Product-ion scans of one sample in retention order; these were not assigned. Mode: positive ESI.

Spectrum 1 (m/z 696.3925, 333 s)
197.1288   10 / 200.1397   55 / 228.1320   10 / 245.1140   100 / 246.1164   10 / 342.1803   22 / 455.2632   13 / 583.3278   31 / 584.3293   11 / 638.3508   15

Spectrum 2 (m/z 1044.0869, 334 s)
245.1129   100 / 246.1158   11 / 342.1801   6 / 355.1628   7 / 455.2649   9 / 583.3248   30 / 584.3248   12 / 827.4301   44 / 828.4310   19 / 1032.6086   7

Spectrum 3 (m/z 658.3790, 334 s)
120.0812   17 / 183.1472   18 / 195.1135   15 / 217.1324   19 / 245.1147   100 / 342.1815   40 / 344.1854   18 / 455.2639   24 / 472.2892   17 / 583.3241   43

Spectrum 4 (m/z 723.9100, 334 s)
136.0743   39 / 183.1492   41 / 200.1394   33 / 217.1331   100 / 229.1551   39 / 235.1450   58 / 245.1203   60 / 263.1409   47 / 337.2200   27 / 615.3616   30

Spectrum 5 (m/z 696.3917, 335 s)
200.1390   44 / 228.1340   11 / 245.1140   100 / 246.1164   14 / 342.1806   22 / 427.2705   11 / 455.2670   16 / 583.3228   32 / 584.3255   10 / 638.3525   15

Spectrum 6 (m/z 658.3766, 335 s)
183.1483   17 / 197.1291   14 / 217.1348   17 / 245.1147   100 / 246.1194   15 / 342.1815   25 / 427.2702   13 / 455.2625   27 / 583.3232   37 / 584.3269   20

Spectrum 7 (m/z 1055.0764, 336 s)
245.1133   100 / 246.1183   13 / 583.3234   24 / 584.3278   12 / 827.4293   32 / 828.4339   17 / 941.0100   28 / 941.5113   30 / 942.0171   16 / 1055.0753   16

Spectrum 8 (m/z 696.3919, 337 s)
200.1389   47 / 245.1135   100 / 246.1170   12 / 342.1802   22 / 427.2708   10 / 455.2651   17 / 472.2930   10 / 583.3239   33 / 584.3243   12 / 638.3497   18

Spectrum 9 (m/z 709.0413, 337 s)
141.0994   15 / 183.1492   19 / 200.1401   100 / 211.1432   19 / 229.1559   14 / 245.1144   21 / 632.9980   41 / 633.3303   51 / 633.6630   33 / 638.3549   13

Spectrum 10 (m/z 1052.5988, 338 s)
200.1400   9 / 245.1134   100 / 246.1181   10 / 583.3253   29 / 584.3273   11 / 827.4296   38 / 828.4319   20 / 941.0082   15 / 941.5146   17 / 942.0175   8

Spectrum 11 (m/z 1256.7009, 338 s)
245.1130   81 / 453.2455   16 / 583.3237   55 / 584.3262   20 / 653.3593   46 / 654.3647   15 / 827.4302   100 / 828.4332   48 / 829.4328   12 / 1032.6028   13

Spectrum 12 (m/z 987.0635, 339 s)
245.1130   100 / 246.1141   12 / 342.1821   8 / 355.1630   6 / 455.2633   11 / 583.3246   30 / 584.3300   12 / 751.4388   8 / 827.4282   24 / 828.4326   12

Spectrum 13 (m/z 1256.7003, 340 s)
245.1134   87 / 453.2433   13 / 583.3248   58 / 584.3270   19 / 653.3627   46 / 654.3626   16 / 827.4304   100 / 828.4324   51 / 829.4357   13 / 1032.6072   13

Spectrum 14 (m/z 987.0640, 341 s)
245.1132   100 / 246.1158   8 / 342.1838   8 / 455.2653   8 / 472.2899   9 / 583.3231   37 / 584.3232   14 / 751.4365   6 / 827.4302   22 / 828.4265   12

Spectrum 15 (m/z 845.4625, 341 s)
245.1134   100 / 246.1174   10 / 340.1629   14 / 342.1822   11 / 453.2441   11 / 583.3214   27 / 638.3523   10 / 653.3611   17 / 827.4250   11 / 843.4009   93

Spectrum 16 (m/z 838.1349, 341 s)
245.1130   100 / 246.1162   14 / 340.1621   14 / 453.2452   14 / 455.2652   15 / 583.3232   29 / 584.3254   12 / 653.3599   13 / 821.4185   15 / 827.4269   16

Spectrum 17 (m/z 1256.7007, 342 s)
245.1133   90 / 373.1721   12 / 583.3231   50 / 584.3233   18 / 653.3633   43 / 654.3644   17 / 827.4295   100 / 828.4334   49 / 829.4365   14 / 1032.6049   12

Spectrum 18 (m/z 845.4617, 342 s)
229.1547   11 / 245.1134   100 / 340.1602   16 / 453.2451   17 / 455.2636   16 / 583.3201   28 / 653.3560   16 / 749.4304   11 / 827.4253   19 / 843.3981   91

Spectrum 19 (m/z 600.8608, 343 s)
127.0851   18 / 155.0819   21 / 183.1483   29 / 217.1325   10 / 229.1544   100 / 230.1616   14 / 245.1253   15 / 251.1480   11 / 279.1444   11 / 348.2089   12

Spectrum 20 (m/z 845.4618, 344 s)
183.1486   12 / 229.1540   30 / 245.1130   100 / 340.1652   17 / 344.1790   18 / 455.2637   12 / 583.3248   30 / 638.3427   12 / 653.3644   12 / 843.4003   85

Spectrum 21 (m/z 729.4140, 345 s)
199.1069   25 / 200.1400   100 / 227.1021   46 / 229.1179   31 / 342.1803   38 / 344.1808   96 / 455.2634   46 / 583.3233   69 / 584.3267   30 / 638.3544   32

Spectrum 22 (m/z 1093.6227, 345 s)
227.1028   20 / 344.1812   100 / 345.1853   16 / 455.2654   6 / 472.2399   7 / 583.3232   24 / 584.3257   8 / 926.4985   44 / 927.5032   23 / 928.5062   7

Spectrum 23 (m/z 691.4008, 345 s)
183.1502   33 / 199.1079   30 / 211.1459   38 / 227.1009   57 / 245.1271   40 / 342.1810   57 / 344.1810   78 / 455.2651   34 / 583.3243   100 / 584.3277   33

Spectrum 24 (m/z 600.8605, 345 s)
110.0696   16 / 136.0750   17 / 155.0827   38 / 229.1543   100 / 230.1106   14 / 230.1573   23 / 286.1784   20 / 383.2317   52 / 384.2326   14 / 411.2203   13

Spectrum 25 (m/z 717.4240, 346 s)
199.1101   34 / 227.1011   40 / 229.1170   19 / 229.1541   16 / 310.2121   27 / 344.1804   100 / 409.2789   30 / 455.2669   21 / 508.3536   25 / 583.3241   25

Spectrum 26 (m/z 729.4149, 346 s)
199.1073   41 / 200.1391   100 / 227.1029   55 / 245.1290   26 / 342.1816   42 / 344.1814   97 / 455.2653   34 / 583.3231   83 / 584.3271   27 / 638.3508   33

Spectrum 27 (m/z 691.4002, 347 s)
199.1077   58 / 217.1328   34 / 227.1030   58 / 245.1291   38 / 342.1815   46 / 344.1824   100 / 455.2650   49 / 472.2960   36 / 583.3257   97 / 584.3201   34

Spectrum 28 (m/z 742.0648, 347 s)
183.1122   22 / 183.1496   14 / 200.1388   100 / 201.1432   15 / 228.1347   15 / 344.1831   12 / 666.0234   36 / 666.3538   40 / 666.6927   25 / 667.0241   16

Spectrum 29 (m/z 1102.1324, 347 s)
227.1019   18 / 344.1814   100 / 345.1843   17 / 472.2420   9 / 583.3231   20 / 926.4972   41 / 927.5010   22 / 990.5450   16 / 991.0478   16 / 991.5450   10

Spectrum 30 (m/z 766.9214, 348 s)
169.1332   34 / 227.1026   41 / 310.1397   39 / 344.1817   87 / 381.2133   53 / 409.2079   100 / 455.2651   26 / 508.2762   80 / 583.3243   80 / 584.3277   29

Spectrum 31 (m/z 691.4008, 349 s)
199.1071   42 / 211.1438   27 / 227.1031   38 / 229.1170   28 / 245.1256   39 / 342.1805   46 / 344.1816   100 / 455.2645   51 / 583.3214   85 / 584.3293   31

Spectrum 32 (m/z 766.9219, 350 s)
169.1320   48 / 227.1029   42 / 310.1383   30 / 344.1817   85 / 381.2134   48 / 409.2069   100 / 410.2087   32 / 455.2668   35 / 508.2760   67 / 583.3222   82

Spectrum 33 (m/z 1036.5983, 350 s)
227.1020   24 / 229.1163   8 / 344.1812   100 / 345.1840   18 / 455.2622   7 / 472.2406   9 / 583.3243   25 / 584.3257   8 / 926.4996   26 / 927.4982   15

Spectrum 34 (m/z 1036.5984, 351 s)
227.1027   24 / 344.1812   100 / 345.1854   21 / 455.2646   10 / 472.2397   9 / 583.3228   25 / 584.3266   11 / 751.4352   7 / 926.4994   28 / 927.5008   15

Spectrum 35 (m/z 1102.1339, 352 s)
227.1034   22 / 344.1814   100 / 583.3233   29 / 594.3189   20 / 926.4999   40 / 927.5063   17 / 990.5462   18 / 991.0536   16 / 1083.5514   44 / 1084.5564   28

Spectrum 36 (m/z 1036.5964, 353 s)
227.1022   31 / 342.1791   9 / 344.1816   100 / 345.1846   17 / 455.2642   9 / 472.2432   9 / 583.3251   31 / 584.3266   9 / 926.5000   32 / 927.5006   17

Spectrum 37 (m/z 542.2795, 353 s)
136.0735   100 / 155.0816   96 / 183.1476   73 / 187.1076   44 / 213.0873   58 / 217.1345   64 / 284.1631   48 / 312.1562   74 / 337.2210   73 / 475.2184   49

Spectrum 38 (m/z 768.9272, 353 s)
199.1093   19 / 227.1021   31 / 228.1327   20 / 245.1130   100 / 342.1836   22 / 344.1818   49 / 409.2112   19 / 455.2625   21 / 583.3240   46 / 584.3267   22

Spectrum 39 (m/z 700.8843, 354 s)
127.0878   30 / 155.0771   30 / 183.1481   25 / 211.1439   26 / 215.1366   29 / 229.1530   100 / 230.1599   35 / 245.1170   50 / 383.2273   80 / 384.2308   34

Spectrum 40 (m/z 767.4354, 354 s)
169.1344   28 / 227.1020   51 / 229.1551   49 / 245.1133   100 / 342.1838   29 / 344.1810   66 / 409.2032   31 / 455.2633   40 / 583.3240   85 / 584.3246   48

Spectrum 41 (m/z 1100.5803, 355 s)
227.1030   10 / 245.1181   9 / 337.2245   8 / 344.1812   32 / 365.2193   14 / 583.3235   11 / 926.4992   8 / 1083.5525   100 / 1084.5560   56 / 1085.5607   21

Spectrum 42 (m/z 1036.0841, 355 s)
245.1142   100 / 344.1801   37 / 455.2679   14 / 583.3238   55 / 584.3286   17 / 638.3461   18 / 827.4271   32 / 828.4348   17 / 1032.6116   25 / 1033.6132   13

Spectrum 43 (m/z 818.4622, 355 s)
199.1087   18 / 211.1436   21 / 227.1010   42 / 229.1179   17 / 229.1524   18 / 310.2080   21 / 344.1817   100 / 455.2632   21 / 583.3198   36 / 710.4224   39

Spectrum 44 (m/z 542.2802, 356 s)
136.0770   57 / 183.1504   42 / 213.0906   100 / 214.0899   28 / 217.1333   50 / 229.1583   26 / 245.1264   28 / 312.1545   76 / 337.2213   39 / 475.2113   28

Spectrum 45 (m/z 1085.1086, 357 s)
227.1034   28 / 337.2220   15 / 344.1805   100 / 365.2178   22 / 583.3237   43 / 638.3470   21 / 926.4973   40 / 927.4998   17 / 1032.6085   24 / 1083.5516   99

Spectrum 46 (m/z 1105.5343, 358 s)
227.1051   2 / 229.1576   2 / 344.1827   7 / 583.3215   4 / 720.3452   2 / 926.5184   2 / 1084.5474   7 / 1085.5664   6 / 1086.5765   2 / 1105.5349   100

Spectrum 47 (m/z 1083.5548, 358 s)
337.2250   21 / 344.1816   36 / 365.2195   19 / 583.3216   12 / 609.3426   17 / 719.3353   10 / 926.4851   10 / 1032.6034   10 / 1055.5619   11 / 1083.5475   100

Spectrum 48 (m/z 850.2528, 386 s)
223.0629   27 / 285.0072   13 / 299.0630   24 / 341.0195   17 / 355.0687   100 / 356.0715   31 / 357.0680   17 / 359.0257   30 / 371.1034   25 / 429.0876   27

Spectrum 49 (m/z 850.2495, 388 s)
223.0634   25 / 281.0503   18 / 299.0629   37 / 341.0166   18 / 355.0715   100 / 356.0750   32 / 359.0286   41 / 371.1019   42 / 430.0902   25 / 445.1245   14

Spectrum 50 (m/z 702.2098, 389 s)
223.0639   30 / 225.0436   18 / 281.0534   17 / 299.0608   34 / 341.0173   17 / 355.0699   100 / 356.0723   28 / 359.0281   29 / 371.1014   22 / 429.0902   19

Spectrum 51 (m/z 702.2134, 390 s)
223.0640   36 / 225.0427   17 / 285.0093   25 / 299.0623   40 / 341.0176   21 / 355.0690   100 / 356.0702   33 / 359.0284   37 / 371.1034   25 / 429.0867   28

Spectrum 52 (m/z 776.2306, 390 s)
223.0645   28 / 281.0509   15 / 285.0092   19 / 299.0621   36 / 341.0170   14 / 355.0685   100 / 356.0726   25 / 359.0289   33 / 371.1019   31 / 429.0901   20

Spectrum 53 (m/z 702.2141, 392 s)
223.0645   46 / 281.0498   22 / 285.0083   27 / 299.0619   37 / 341.0199   26 / 355.0696   100 / 356.0695   23 / 357.0680   18 / 359.0282   46 / 429.0866   20

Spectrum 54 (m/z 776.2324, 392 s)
223.0636   32 / 281.0498   20 / 285.0078   27 / 299.0609   36 / 355.0704   100 / 356.0683   33 / 359.0261   31 / 360.0265   15 / 371.1027   29 / 429.0865   21

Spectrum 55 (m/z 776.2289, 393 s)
223.0653   33 / 281.0504   21 / 285.0080   25 / 299.0618   32 / 341.0132   23 / 355.0702   100 / 356.0706   34 / 359.0290   36 / 371.0991   29 / 429.0895   17

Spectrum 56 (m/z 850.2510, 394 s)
223.0633   26 / 299.0586   40 / 355.0693   100 / 356.0683   41 / 359.0260   30 / 371.1023   53 / 372.1028   17 / 373.0923   25 / 429.0893   47 / 430.0933   18

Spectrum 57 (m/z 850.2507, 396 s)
223.0652   21 / 281.0507   13 / 285.0069   19 / 299.0619   28 / 355.0700   100 / 356.0731   27 / 359.0313   20 / 371.0994   39 / 372.0987   12 / 429.0876   31

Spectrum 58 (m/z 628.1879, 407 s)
223.0641   44 / 225.0429   27 / 267.0037   17 / 285.0102   26 / 299.0610   46 / 355.0718   100 / 356.0677   42 / 357.0668   30 / 359.0284   21 / 371.1010   25

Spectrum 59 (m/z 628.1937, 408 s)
223.0627   50 / 225.0429   29 / 266.9990   18 / 281.0507   20 / 285.0099   33 / 299.0608   42 / 355.0694   100 / 356.0695   29 / 357.0689   18 / 371.0997   18

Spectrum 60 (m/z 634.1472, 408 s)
224.0648   33 / 286.0170   27 / 287.0097   46 / 300.0594   27 / 301.0622   30 / 356.0688   25 / 357.0661   66 / 358.0686   70 / 359.0619   28 / 634.1500   100

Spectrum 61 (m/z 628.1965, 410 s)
223.0642   53 / 225.0431   31 / 266.9985   19 / 281.0482   19 / 285.0103   44 / 299.0629   47 / 355.0700   100 / 356.0706   37 / 359.0284   22 / 371.0999   19

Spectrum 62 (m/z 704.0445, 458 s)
145.0644   5 / 162.0529   5 / 226.1239   6 / 339.9521   5 / 432.2204   6 / 493.1530   5 / 596.8646   5 / 623.9705   5 / 644.0139   100 / 645.0068   11

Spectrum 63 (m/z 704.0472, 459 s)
175.0349   6 / 220.8750   7 / 460.8400   6 / 600.9214   5 / 602.0105   11 / 622.0257   7 / 644.0121   100 / 644.0797   6 / 645.0106   18 / 665.7307   9

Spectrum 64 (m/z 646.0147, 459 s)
316.9000   6 / 325.0891   5 / 360.8526   6 / 390.9596   6 / 498.0038   5 / 644.0060   100 / 646.0196   10

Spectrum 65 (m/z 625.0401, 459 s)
477.9887   3 / 540.0059   13 / 558.0153   4 / 622.0287   100 / 623.0321   31

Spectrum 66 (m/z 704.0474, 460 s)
302.9008   5 / 360.9458   5 / 394.1894   5 / 404.7776   4 / 511.2901   4 / 593.8797   4 / 602.0299   7 / 643.5044   5 / 644.0085   100 / 645.0204   11

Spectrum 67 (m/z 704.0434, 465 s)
132.9885   6 / 296.9495   5 / 380.8741   5 / 419.9869   5 / 434.2075   5 / 517.2211   5 / 602.0145   14 / 643.9622   11 / 644.0084   100 / 645.0136   10

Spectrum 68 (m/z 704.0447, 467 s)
287.9189   5 / 360.3047   5 / 419.8305   5 / 465.0154   5 / 550.9741   6 / 602.0276   11 / 622.0460   6 / 644.0090   100 / 645.0130   15

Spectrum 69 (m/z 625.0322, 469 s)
477.9893   5 / 540.0057   14 / 558.0181   4 / 622.0289   100 / 623.0328   33

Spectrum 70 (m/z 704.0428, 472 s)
136.0394   8 / 213.0925   7 / 363.7892   7 / 565.8611   7 / 582.7347   8 / 602.0016   8 / 607.8783   7 / 644.0104   100 / 645.0080   30 / 685.9795   7

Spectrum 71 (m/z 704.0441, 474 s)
118.9923   6 / 326.1714   4 / 450.0121   5 / 476.7782   3 / 487.4434   4 / 558.8079   4 / 622.0117   6 / 644.0082   100 / 645.0173   18 / 646.0403   6

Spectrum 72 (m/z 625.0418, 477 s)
393.9710   4 / 475.9934   4 / 477.9876   5 / 540.0072   13 / 541.0105   3 / 558.0133   4 / 622.0289   100 / 623.0316   33

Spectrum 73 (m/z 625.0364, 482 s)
393.9701   3 / 475.9946   3 / 477.9898   5 / 540.0061   12 / 541.0064   4 / 558.0173   5 / 622.0289   100 / 623.0321   32

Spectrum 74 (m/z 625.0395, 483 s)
477.9890   5 / 540.0065   12 / 541.0105   4 / 558.0186   4 / 622.0292   100 / 623.0322   32

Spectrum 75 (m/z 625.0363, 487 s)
393.9724   3 / 477.9894   4 / 540.0065   13 / 541.0098   3 / 558.0161   4 / 622.0289   100 / 623.0319   30

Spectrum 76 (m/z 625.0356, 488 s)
393.9732   3 / 475.9927   3 / 477.9904   5 / 540.0058   11 / 541.0114   3 / 558.0182   4 / 622.0287   100 / 623.0317   29

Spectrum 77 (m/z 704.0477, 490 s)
80.9494   5 / 176.0342   4 / 226.8475   4 / 503.7763   5 / 578.9679   4 / 602.0210   10 / 643.9320   6 / 644.0128   100 / 645.0120   27 / 646.0160   7

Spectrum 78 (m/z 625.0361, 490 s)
393.9725   3 / 475.9947   3 / 477.9904   6 / 540.0052   12 / 541.0068   3 / 558.0165   5 / 622.0288   100 / 623.0317   33

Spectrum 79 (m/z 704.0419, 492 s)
84.0779   4 / 245.0079   4 / 378.9648   4 / 445.8473   4 / 470.2147   4 / 471.1333   4 / 602.0204   9 / 644.0093   100 / 645.0195   14 / 685.9939   5

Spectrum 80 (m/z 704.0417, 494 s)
84.0806   4 / 86.0969   5 / 224.9275   4 / 328.9841   4 / 441.9612   4 / 564.4037   5 / 582.0229   5 / 602.0287   15 / 644.0100   100 / 645.0173   19

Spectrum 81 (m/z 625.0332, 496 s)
393.9722   4 / 455.9869   3 / 475.9945   4 / 477.9904   5 / 540.0078   14 / 541.0111   3 / 558.0176   5 / 622.0295   100 / 623.0325   34

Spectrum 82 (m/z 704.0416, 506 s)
80.9446   3 / 132.0814   3 / 349.1257   3 / 441.7589   4 / 493.9698   3 / 582.0121   3 / 602.0204   10 / 622.0516   3 / 644.0142   100 / 645.0119   16

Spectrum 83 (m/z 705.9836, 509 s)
88.1113   6 / 273.0252   6 / 489.5545   6 / 601.1581   5 / 602.0198   10 / 622.0311   16 / 644.0122   100 / 645.0209   7 / 685.9664   6 / 705.9875   29

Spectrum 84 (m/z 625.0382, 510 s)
455.9855   3 / 475.9944   3 / 477.9902   6 / 540.0054   14 / 558.0159   5 / 622.0279   100 / 623.0319   33

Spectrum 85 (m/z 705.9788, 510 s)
175.0339   5 / 268.0345   5 / 371.9384   7 / 431.0190   5 / 462.8767   5 / 602.0165   15 / 644.0113   100 / 645.0118   16 / 698.0174   5 / 705.9756   19

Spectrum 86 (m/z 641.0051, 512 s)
208.8609   27 / 307.0940   32 / 350.8431   27 / 415.9717   32 / 517.0092   28 / 518.0139   32 / 539.7491   33 / 582.0361   29 / 602.0173   100 / 641.0006   28

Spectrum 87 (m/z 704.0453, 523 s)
82.9449   6 / 164.9214   4 / 403.9950   4 / 457.0078   4 / 490.1996   4 / 601.9937   8 / 602.0244   7 / 644.0121   100 / 645.0073   19

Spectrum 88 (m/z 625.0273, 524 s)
455.9869   3 / 477.9898   5 / 540.0065   13 / 541.0098   3 / 558.0167   4 / 622.0291   100 / 623.0326   32

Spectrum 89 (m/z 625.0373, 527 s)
393.9720   3 / 475.9962   3 / 477.9902   5 / 540.0066   13 / 541.0116   4 / 558.0182   4 / 622.0295   100 / 623.0320   28

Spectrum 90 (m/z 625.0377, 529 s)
475.9965   3 / 477.9906   5 / 540.0085   12 / 541.0106   3 / 558.0148   4 / 622.0295   100 / 623.0323   32

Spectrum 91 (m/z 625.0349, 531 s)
393.9716   3 / 477.9895   6 / 540.0059   11 / 558.0172   4 / 622.0296   100 / 623.0323   31

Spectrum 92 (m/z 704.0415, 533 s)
268.9387   5 / 420.9697   4 / 438.1415   4 / 450.8604   6 / 602.0200   6 / 622.0138   5 / 639.9669   8 / 644.0090   100 / 645.0016   14 / 646.0120   5

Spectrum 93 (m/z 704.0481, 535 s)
354.6913   5 / 360.0178   4 / 422.8384   5 / 436.7808   5 / 602.0193   10 / 622.0324   9 / 644.0118   100 / 645.0186   20 / 675.6628   6 / 677.8542   5

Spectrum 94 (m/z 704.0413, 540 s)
84.0795   5 / 84.9578   4 / 290.1116   4 / 519.1944   3 / 547.9362   4 / 602.0156   6 / 644.0112   100 / 645.0165   17 / 646.0322   5 / 678.0094   5

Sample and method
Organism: Staphylococcus aureus
MS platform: impact
Method: positive polarity, MS2
Medium: CA-MHB
Time: 1.0 h
Strain: LAC
Project: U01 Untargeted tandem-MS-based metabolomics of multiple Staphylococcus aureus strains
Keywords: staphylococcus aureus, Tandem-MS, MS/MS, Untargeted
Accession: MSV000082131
